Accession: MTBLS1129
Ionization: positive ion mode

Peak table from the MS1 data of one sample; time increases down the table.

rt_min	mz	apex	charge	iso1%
11.11	290.944	4.0e3	-	-
11.12	234.946	3.3e3	-	-
11.13	305.900	7.2e3	-	-
11.13	425.839	2.5e3	-	-
11.14	155.977	4.0e3	-	-
11.14	355.041	2.5e3	-	-
11.15	149.939	2.3e3	-	-
11.18	190.966	2.5e3	-	-
11.20	155.977	3.9e3	-	-
11.20	130.015	2.9e3	-	-
11.23	236.939	4.7e3	-	-
11.24	219.005	5.3e3	-	-
11.24	291.962	2.3e3	-	-
11.24	354.920	3.6e3	-	-
11.25	355.041	2.5e3	-	-
11.28	236.942	4.4e3	-	-
11.29	257.979	6.0e3	-	-
11.31	220.169	2.7e3	-	-
11.33	254.997	4.6e3	-	-
11.33	219.899	3.5e3	-	-
11.33	217.997	3.0e3	-	-
11.34	219.005	6.0e3	-	-
11.34	220.166	3.1e3	-	-
11.35	276.895	3.3e3	-	-
11.35	239.966	2.5e3	-	-
11.36	257.975	6.7e3	-	-
11.36	219.896	3.1e3	-	-
11.37	232.930	5.0e3	-	-
11.37	219.008	5.2e3	-	-
11.37	261.898	2.6e3	-	-
11.39	239.969	2.5e3	-	-
11.40	236.939	3.8e3	-	-
11.41	254.997	4.3e3	-	-
11.43	111.968	3.2e3	-	-
11.43	231.904	2.8e3	-	-
11.43	307.908	2.5e3	-	-
11.43	257.979	8.0e3	-	-
11.44	220.169	2.8e3	-	-
11.44	247.891	2.5e3	-	-
11.45	237.074	2.8e3	-	-
11.46	236.942	4.1e3	-	-
11.46	112.978	2.4e3	-	-
11.47	279.907	4.1e3	-	-
11.47	231.904	2.8e3	-	-
11.48	220.166	2.9e3	-	-
11.48	217.994	2.8e3	-	-
11.49	236.939	4.3e3	-	-
11.50	77.039	1.3e4	-	-
11.50	188.920	8.7e3	-	-
11.50	280.098	7.9e3	-	-
11.50	100.112	7.8e3	-	-
11.50	350.833	6.6e3	-	-
11.50	368.847	6.0e3	-	-
11.50	297.925	5.8e3	-	-
11.50	428.005	3.7e3	-	-
11.50	216.951	3.1e3	-	-
11.50	250.942	2.2e3	-	-
11.51	272.933	3.4e3	-	-
11.51	307.904	2.9e3	-	-
11.51	218.000	2.4e3	-	-
11.52	247.894	2.3e3	-	-
11.52	274.958	3.5e3	-	-
11.53	217.994	2.5e3	-	-
11.54	216.086	2.6e3	-	-
11.54	257.975	8.2e3	-	-
11.55	241.995	2.3e3	-	-
11.55	220.169	3.1e3	-	-
11.55	231.907	3.0e3	-	-
11.57	257.979	8.4e3	-	-
11.59	239.969	3.1e3	-	-
11.59	247.891	2.4e3	-	-
11.60	279.907	4.0e3	-	-
11.67	216.089	2.9e3	-	-
11.67	241.995	2.3e3	-	-
11.69	218.000	2.3e3	-	-
11.70	307.904	2.3e3	-	-
11.71	272.933	3.4e3	-	-
11.73	307.910	2.2e3	-	-
11.74	236.939	3.3e3	-	-
11.74	126.989	2.7e3	-	-
11.75	220.169	3.5e3	-	-
11.75	275.984	2.3e3	-	-
11.75	257.979	9.4e3	-	-
11.75	308.953	2.6e3	-	-
11.76	216.089	2.8e3	-	-
11.77	239.969	2.6e3	-	-
11.78	254.997	4.5e3	-	-
11.79	191.940	2.7e3	-	-
11.79	216.083	2.5e3	-	-
11.81	308.957	2.6e3	-	-
11.81	155.977	2.5e3	-	-
11.81	236.939	3.3e3	-	-
11.81	217.994	2.4e3	-	-
11.82	239.966	3.0e3	-	-
11.84	257.975	9.8e3	-	-
11.84	236.942	3.2e3	-	-
11.85	307.905	2.4e3	-	-
11.85	155.978	2.2e3	-	-
11.87	271.913	5.4e3	-	-
11.87	255.000	4.1e3	-	-
11.87	272.936	3.0e3	-	-
11.87	217.994	2.2e3	-	-
11.89	271.920	5.7e3	-	-
11.90	239.969	3.2e3	-	-
11.92	218.000	2.2e3	-	-
11.93	236.939	3.0e3	-	-
11.94	257.979	1.1e4	-	-
11.94	255.945	8.2e3	-	-
11.94	231.904	3.0e3	-	-
11.95	271.916	5.4e3	-	-
11.96	260.922	2.9e3	-	-
11.98	216.089	2.8e3	-	-
